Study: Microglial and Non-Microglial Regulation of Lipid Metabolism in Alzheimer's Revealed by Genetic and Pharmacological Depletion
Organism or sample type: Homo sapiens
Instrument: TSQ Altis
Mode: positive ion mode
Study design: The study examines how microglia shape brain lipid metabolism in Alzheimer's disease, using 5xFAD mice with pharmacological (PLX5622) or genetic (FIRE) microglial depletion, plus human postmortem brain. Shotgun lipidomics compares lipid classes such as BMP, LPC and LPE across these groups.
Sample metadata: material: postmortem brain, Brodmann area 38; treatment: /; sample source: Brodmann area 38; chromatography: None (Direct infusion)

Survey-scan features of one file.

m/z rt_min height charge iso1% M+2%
977.6 6.29 2.1e5 - - -
862.3 6.31 2.7e5 - - -
996.2 6.31 2.1e5 - - -
904.0 6.32 2.4e5 - - -
634.2 6.32 2.4e5 - - -
940.2 6.32 2.3e5 - - -
982.7 6.32 2.2e5 - - -
604.5 6.33 2.7e5 - - -
989.2 6.35 2.7e5 - - -
745.2 6.35 2.6e5 - - -
676.2 6.36 2.7e5 - - -
936.4 6.36 2.6e5 - - -
985.1 6.36 2.3e5 - - -
941.2 6.36 2.1e5 - - -
988.2 6.36 2.1e5 - - -
905.9 6.36 2.0e5 - - -
875.9 6.36 1.8e5 - - -
701.1 6.37 3.0e5 - - -
657.3 6.37 2.9e5 - - -
990.6 6.37 2.5e5 - - -
973.3 6.37 2.1e5 - - -
702.0 6.39 2.4e5 - - -
858.1 6.39 2.1e5 - - -
628.2 6.39 2.0e5 - - -
970.4 6.39 2.0e5 - - -
637.9 6.39 1.4e5 - - -
638.3 6.40 2.8e5 - - -
894.4 6.40 2.5e5 - - -
998.2 6.40 2.5e5 1 91 -
687.0 6.40 2.4e5 - - -
772.9 6.40 2.4e5 - - -
887.8 6.40 2.1e5 - - -
610.0 6.40 2.1e5 - - -
974.3 6.41 3.0e5 - - -
648.5 6.43 2.9e5 - - -
880.0 6.43 2.9e5 - - -
906.1 6.43 2.4e5 - - -
853.2 6.43 2.4e5 - - -
927.0 6.43 2.3e5 - - -
980.6 6.43 2.3e5 - - -
